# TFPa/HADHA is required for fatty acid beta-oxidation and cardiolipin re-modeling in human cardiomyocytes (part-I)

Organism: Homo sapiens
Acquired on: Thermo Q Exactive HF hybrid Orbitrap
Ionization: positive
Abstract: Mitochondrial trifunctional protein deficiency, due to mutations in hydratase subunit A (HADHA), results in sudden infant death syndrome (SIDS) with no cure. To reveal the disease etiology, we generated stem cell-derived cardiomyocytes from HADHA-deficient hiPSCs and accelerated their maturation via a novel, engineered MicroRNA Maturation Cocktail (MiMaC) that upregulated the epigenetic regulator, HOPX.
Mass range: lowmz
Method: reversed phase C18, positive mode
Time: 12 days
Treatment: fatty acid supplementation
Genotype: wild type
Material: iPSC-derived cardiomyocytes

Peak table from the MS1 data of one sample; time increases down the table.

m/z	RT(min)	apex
904.8278	10.36	4.9e5
869.6996	10.36	3.6e5
870.7031	10.36	3.4e5
772.6814	10.36	3.3e5
212.1888	10.36	2.1e5
212.1953	10.36	1.8e5
274.2744	10.36	1.4e5
135.0837	10.37	5.8e5
930.8478	10.37	5.5e5
692.6343	10.37	2.5e5
890.8154	10.37	2.1e5
190.0499	10.37	1.8e5
976.8328	10.37	9.3e5
895.7153	10.37	7.1e5
1002.8494	10.37	6.2e5
937.6999	10.37	3.7e5
916.8326	10.37	3.2e5
218.6925	10.37	3.2e5
986.9027	10.37	2.4e5
911.6835	10.37	2.1e5
218.6991	10.37	1.9e5
218.9435	10.37	1.7e5
984.8951	10.38	8.3e5
964.7192	10.38	1.7e5
279.1449	10.39	3.9e5
970.8795	10.40	1.3e6
982.7917	10.40	2.1e5
942.8457	10.40	1.9e5
225.1964	10.40	1.6e5
408.3110	10.40	1.3e5
985.8988	10.41	6.3e5
921.7305	10.41	3.8e5
956.8631	10.41	2.8e5
956.7755	10.41	2.7e5
963.7157	10.41	2.1e5
1007.8034	10.41	1.8e5
152.0473	10.42	2.2e5
718.6500	10.43	4.6e5
214.1053	10.43	3.8e5
415.2116	10.43	1.7e5
142.9965	10.43	1.6e5
214.1013	10.44	9.4e5
279.1524	10.44	7.4e5
186.0544	10.44	1.9e5
214.1462	10.44	1.8e5
371.3155	10.44	1.7e5
210.3158	10.44	1.4e5
130.1532	10.45	2.4e5
772.6814	10.45	2.6e5
777.6369	10.45	2.4e5
719.6533	10.45	2.3e5
723.6056	10.45	2.2e5
196.1592	10.45	1.6e5
370.3552	10.45	1.5e5
339.2363	10.45	1.5e5
198.1767	10.46	2.7e5
773.6854	10.46	2.1e5
214.0308	10.47	1.7e5
448.3506	10.47	1.3e5
149.0162	10.48	2.4e5
214.9527	10.48	2.1e5
213.2321	10.48	2.1e5
283.8401	10.48	1.5e5
314.7794	10.48	1.3e5
371.2406	10.48	2.1e5
210.3151	10.48	1.6e5
269.2264	10.49	1.4e5
213.1611	10.50	4.4e5
982.7920	10.50	2.3e5
130.1670	10.50	1.4e5
836.7701	10.51	2.2e5
810.7548	10.51	1.4e5
239.1488	10.51	1.3e5
315.2104	10.52	1.5e5
237.0770	10.52	1.4e5
214.1017	10.53	1.0e6
135.0838	10.53	5.9e5
139.1230	10.53	5.4e5
744.6666	10.53	1.5e5
130.1613	10.53	6.0e5
214.0332	10.53	2.1e5
304.2112	10.54	2.4e5
982.8786	10.54	2.4e5
214.1120	10.55	1.5e5
996.8956	10.56	1.0e6
1010.9107	10.56	5.8e5
213.1910	10.56	3.3e5
948.7484	10.56	2.1e5
956.8570	10.56	2.0e5
862.7866	10.56	1.6e5
1012.9179	10.56	1.5e5
213.2323	10.56	1.7e5
972.8867	10.56	1.3e5
198.1767	10.57	2.2e5
192.0735	10.57	2.1e5
983.8824	10.57	1.7e5
989.7309	10.57	1.5e5
1022.9105	10.58	4.9e5
1011.9142	10.58	4.9e5
947.7462	10.58	3.6e5
